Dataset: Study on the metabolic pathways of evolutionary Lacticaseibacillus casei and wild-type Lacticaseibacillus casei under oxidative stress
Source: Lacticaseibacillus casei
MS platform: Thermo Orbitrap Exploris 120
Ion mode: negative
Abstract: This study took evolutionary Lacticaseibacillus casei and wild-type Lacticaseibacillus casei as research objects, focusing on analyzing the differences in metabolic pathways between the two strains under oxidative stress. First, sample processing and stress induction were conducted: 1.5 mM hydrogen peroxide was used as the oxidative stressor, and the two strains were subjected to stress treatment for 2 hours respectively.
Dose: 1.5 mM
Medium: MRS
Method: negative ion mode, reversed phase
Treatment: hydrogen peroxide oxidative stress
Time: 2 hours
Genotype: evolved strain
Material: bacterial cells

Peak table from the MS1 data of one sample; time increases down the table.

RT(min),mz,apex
4.17,116.051,2.0e6
4.17,178.051,1.9e6
4.17,200.129,1.2e6
4.17,417.886,6.3e5
4.17,235.926,5.3e5
4.17,129.019,1.2e6
4.17,96.970,8.4e5
4.17,275.129,7.9e5
4.18,508.278,9.1e5
4.18,223.029,6.5e5
4.19,113.024,8.6e5
4.19,299.234,4.8e5
4.19,397.209,1.1e6
4.20,238.109,4.8e5
4.21,300.157,5.7e5
4.21,182.989,4.3e5
4.21,283.061,5.8e5
4.22,190.088,6.4e5
4.22,234.077,2.0e6
4.22,137.025,1.1e6
4.22,327.240,7.2e5
4.23,200.093,1.0e6
4.23,119.035,5.9e5
4.23,236.096,9.5e5
4.24,207.837,7.1e5
4.24,299.162,5.1e5
4.24,229.120,5.0e5
4.25,138.020,1.5e6
4.26,101.024,1.3e6
4.26,228.161,6.2e5
4.26,234.114,1.5e6
4.26,328.872,4.2e5
4.27,205.840,8.0e5
4.28,382.199,9.2e5
4.29,285.146,5.1e5
4.29,75.009,3.4e6
4.29,101.024,1.3e6
4.29,347.244,1.3e6
4.30,514.285,1.1e6
4.30,664.369,5.7e5
4.32,307.073,2.0e6
4.32,101.024,1.3e6
4.32,343.049,9.5e5
4.32,75.009,3.4e6
4.32,527.252,6.9e5
4.33,117.019,1.1e6
4.33,257.046,1.6e6
4.33,119.035,5.5e5
4.34,257.819,8.9e5
4.34,117.929,6.7e5
4.35,255.822,8.5e5
4.35,649.358,4.6e5
4.37,75.009,3.4e6
4.37,117.019,1.1e6
4.38,327.218,1.5e6
4.38,214.145,1.8e6
4.39,117.929,9.3e5
4.39,101.024,1.2e6
4.39,267.066,5.4e5
4.39,119.035,5.4e5
4.42,215.129,1.1e6
4.42,117.929,1.0e6
4.42,181.087,5.3e5
4.43,101.024,1.3e6
4.43,214.109,4.9e5
4.44,271.061,4.9e5
4.44,101.024,1.3e6
4.44,101.934,8.7e5
4.44,119.035,6.3e5
4.45,144.924,3.0e6
4.45,429.887,2.0e6
4.45,539.099,1.7e6
4.45,305.023,1.5e6
4.45,129.056,1.0e6
4.45,96.970,7.5e5
4.45,433.881,5.4e5
4.46,117.019,1.1e6
4.46,114.934,7.2e5
4.46,112.999,6.3e5
4.46,115.921,4.8e5
4.46,248.129,2.4e6
4.47,101.024,1.3e6
4.48,101.024,1.3e6
4.48,397.221,6.3e5
4.48,365.210,2.0e6
4.48,243.135,1.6e6
4.49,118.927,4.7e5
4.50,429.159,5.1e5
4.50,91.004,1.4e6
4.50,141.046,4.6e5
4.52,464.302,1.3e6
4.52,117.019,1.0e6
4.52,183.005,6.6e5
4.53,355.272,1.2e6
4.53,115.921,5.0e5
4.54,251.096,1.1e6
4.54,98.939,5.3e5
4.54,227.129,5.2e5
4.54,957.507,5.2e5
4.55,113.024,7.8e5
4.55,131.035,4.9e5
4.56,75.009,3.1e6
4.56,327.218,9.7e5
4.57,282.114,7.7e5
4.57,115.921,5.6e5
4.57,358.166,4.5e5
4.58,98.939,6.1e5
4.58,88.004,5.8e5
4.59,977.489,1.8e6
4.60,75.009,3.3e6
4.60,91.004,1.4e6
4.60,101.024,1.2e6
4.60,118.927,6.7e5
4.60,131.071,4.6e5
4.62,229.145,7.9e5
4.63,91.004,1.4e6
4.63,96.970,6.8e5
4.63,88.004,5.9e5
4.64,117.019,9.2e5
4.65,246.981,3.0e6
4.65,128.035,9.3e5
4.65,101.934,1.7e6
4.65,101.024,1.1e6
4.65,96.970,6.3e5
4.65,375.184,5.8e5
4.66,98.939,8.6e5
4.66,113.024,6.8e5
4.67,101.934,1.9e6
4.67,101.024,1.1e6
4.67,303.007,1.0e6
4.67,118.927,8.6e5
4.67,96.970,5.8e5
4.67,257.151,1.3e6
4.67,88.004,5.5e5
4.68,112.999,5.2e5
4.68,957.507,2.6e6
4.68,911.501,2.4e6
4.68,947.478,7.6e5
4.69,101.024,1.1e6
4.69,131.035,4.8e5
4.69,129.019,9.0e5
4.70,96.970,5.6e5
4.70,228.124,1.2e6
4.71,795.454,2.0e6
4.71,262.145,7.0e5
4.72,134.895,3.5e6
4.72,262.109,6.4e5
4.73,91.004,1.3e6
4.73,118.927,1.0e6
4.73,291.135,6.3e5
4.73,96.970,6.1e5
4.74,91.004,1.4e6
4.74,353.233,5.0e5
4.75,101.934,2.7e6
4.75,101.024,1.0e6
4.76,118.927,1.0e6
4.76,498.290,5.3e5
4.76,75.009,2.9e6
4.76,91.004,1.2e6
4.76,117.019,9.6e5
4.76,131.035,4.8e5
4.76,407.280,4.3e5
4.77,765.444,7.2e5
4.77,96.970,5.8e5
4.77,394.942,2.6e6
4.77,321.007,7.1e5
4.77,289.069,6.5e5
4.77,369.013,5.3e5
4.78,231.932,1.2e6
4.78,119.035,5.7e5
4.79,118.927,1.2e6
4.79,91.004,1.2e6
4.79,129.019,7.9e5
4.79,115.921,7.7e5
4.79,113.024,7.5e5
4.79,259.191,4.7e5
4.79,985.501,5.8e5
4.80,275.041,1.6e6
4.80,187.134,5.1e5
4.80,148.919,4.6e5
4.80,118.933,4.2e5
4.81,96.970,6.0e5
4.81,75.009,3.0e6
4.81,87.009,2.9e6
4.81,335.958,5.6e5
4.82,98.939,1.2e6
4.82,243.160,3.1e6
4.82,118.927,1.3e6
4.82,339.200,9.9e5
4.82,113.024,7.1e5
4.82,214.087,6.0e5
4.83,101.934,2.7e6
4.83,112.999,5.0e5
4.83,311.223,3.1e6
4.83,383.303,9.9e5
4.85,193.087,9.5e5
4.85,129.019,8.4e5
4.86,113.024,7.0e5
4.86,101.024,1.0e6
4.86,129.056,7.9e5
4.86,180.103,5.9e5
4.87,75.009,2.6e6
4.87,114.934,2.3e6
4.87,98.939,1.2e6
4.88,118.927,1.2e6
4.89,237.113,9.7e5
4.89,98.939,1.3e6
4.89,88.004,6.1e5
4.90,453.286,1.5e6
4.90,407.280,1.1e6
4.91,242.140,9.6e5
4.91,276.124,5.7e5
4.92,75.009,2.7e6
4.92,87.009,2.7e6
4.93,101.934,3.0e6
4.93,311.169,1.9e6
4.93,129.056,7.5e5
4.93,118.933,5.1e5
4.93,309.174,9.7e5
4.93,253.144,4.4e5
4.94,98.939,1.4e6
4.95,91.004,1.2e6
4.95,177.092,1.2e6
4.96,114.934,2.3e6
4.96,437.291,1.3e6
4.96,129.056,7.3e5
4.96,118.933,5.2e5
4.96,312.172,4.4e5
4.96,101.024,1.1e6
4.96,309.207,1.0e6
4.96,455.242,4.8e5
4.98,75.009,2.7e6
4.98,413.164,1.1e6
4.98,128.035,9.7e5
4.98,117.019,9.5e5
4.98,381.226,8.0e5
4.98,102.934,6.1e5
4.98,461.169,5.5e5
4.98,349.215,1.6e6
4.98,129.019,7.8e5
4.99,101.024,1.0e6
5.00,87.009,2.8e6
5.00,118.927,1.4e6
5.00,469.257,9.7e5
5.01,329.233,2.6e6
5.01,485.282,9.4e5
5.01,448.307,5.6e5
5.01,194.924,4.9e5
5.02,129.056,7.0e5
5.03,113.024,8.1e5
5.03,539.299,5.8e5
5.03,101.934,3.3e6
5.03,75.009,2.6e6
5.03,112.986,2.3e6
5.04,114.934,2.7e6
5.04,117.019,8.4e5
5.04,236.105,4.7e5
5.05,118.933,5.1e5
5.06,75.009,2.5e6
5.06,101.024,9.6e5
5.06,129.056,6.8e5
5.09,118.927,1.5e6
5.09,101.934,3.4e6
5.10,98.939,1.6e6
5.11,217.854,2.1e6
5.11,214.859,9.5e5
5.11,646.330,7.1e5
5.11,213.150,4.8e5
5.12,96.970,5.3e5
5.13,98.939,1.7e6
5.13,118.933,5.6e5
5.13,129.056,6.2e5
5.13,645.326,2.2e6
5.13,118.927,1.7e6
5.13,327.218,5.2e5
5.16,75.009,2.3e6
5.17,100.938,4.3e5
5.17,299.776,4.9e5
5.18,793.402,7.1e5
5.19,114.934,2.7e6
5.19,98.939,1.7e6
5.19,431.184,7.5e5
5.19,492.181,5.9e5
5.19,420.250,1.9e6
5.19,118.927,1.6e6
5.20,163.897,4.5e5
5.20,75.009,2.4e6
5.20,345.228,2.4e6
5.20,113.024,6.5e5
5.21,309.207,1.4e6
5.21,291.197,5.4e5
5.21,118.933,5.2e5
5.21,115.921,1.0e6
5.22,359.207,4.4e5
5.23,114.934,2.8e6
5.23,118.927,1.7e6
5.23,91.004,1.0e6
5.24,239.129,1.5e6
5.25,349.215,1.4e6
5.25,413.164,8.8e5
5.25,381.226,8.5e5
5.25,923.506,6.1e5
5.26,91.004,8.4e5
5.26,115.921,1.1e6
5.27,128.035,9.8e5
5.27,739.046,4.1e5
5.27,293.176,2.1e6
5.28,114.934,2.9e6
5.28,194.082,6.6e5
5.29,118.927,1.7e6
5.29,116.934,5.2e5
5.29,309.207,1.2e6
5.29,118.933,5.5e5
5.31,115.921,1.3e6
5.31,215.165,1.3e6
5.31,631.385,5.2e5
5.32,329.233,8.8e5
5.32,75.009,2.3e6
5.33,91.004,1.0e6
5.34,368.977,5.7e5
5.35,412.966,1.2e6
5.35,115.921,1.2e6
5.35,218.853,9.1e5
5.35,174.864,8.7e5
5.36,208.825,6.2e5
5.36,384.161,5.7e5
5.36,340.860,4.9e5
5.36,318.779,4.9e5
5.36,118.927,1.6e6
5.37,295.736,9.0e5
5.37,192.929,1.1e6
5.37,277.770,9.4e5
5.38,418.071,4.6e5
5.38,91.004,8.2e5
5.38,118.933,5.7e5
5.38,353.200,5.5e5
5.39,355.158,2.6e6
5.39,279.160,1.1e6
5.39,316.779,9.3e5
5.39,376.129,4.3e5
5.40,98.939,2.3e6
5.40,115.921,1.8e6
5.40,394.333,6.5e5
5.40,315.254,3.1e6
5.40,339.166,1.4e6
5.40,293.161,5.0e5
5.40,329.138,4.6e5
5.41,374.132,1.2e6
5.41,416.075,5.8e5
5.42,199.851,1.1e6
5.42,114.934,2.9e6
5.43,118.927,1.6e6
5.44,437.291,2.3e6
5.44,118.933,5.2e5
5.44,279.767,8.8e5
5.45,115.921,2.1e6
5.45,91.004,9.2e5
5.46,129.019,7.2e5
5.46,253.794,4.7e5
5.47,114.934,2.9e6
5.47,116.933,4.8e5
5.47,91.004,8.7e5
5.47,118.933,4.9e5
5.48,299.730,5.8e5
5.49,581.138,1.4e6
5.49,100.937,5.8e5
5.49,835.535,4.1e5
5.49,554.318,7.1e5
5.49,236.817,5.5e5
5.49,653.069,4.3e5
5.50,351.231,2.0e6
5.50,234.820,1.3e6
5.50,297.733,1.1e6
5.50,383.241,1.0e6
5.50,145.924,2.2e6
5.50,118.927,1.6e6
5.50,415.179,8.4e5
5.52,272.093,5.0e5
5.52,118.933,5.5e5
5.52,241.181,4.2e5
5.53,98.939,2.4e6
5.53,91.004,9.1e5
5.53,327.254,1.1e6
5.54,645.151,2.4e6
5.54,745.076,1.2e6
5.54,717.081,8.1e5
5.54,635.122,7.1e5
5.54,295.140,1.7e6
5.54,285.112,8.2e5
5.54,349.060,6.5e5
5.54,129.056,5.5e5
5.54,249.135,4.6e5
5.55,373.999,4.5e5
5.57,597.133,1.0e6
5.57,91.004,7.5e5
5.58,355.249,3.5e6
5.59,809.088,3.3e6
5.59,781.093,8.3e5
5.59,709.163,1.9e6
5.59,75.009,1.8e6
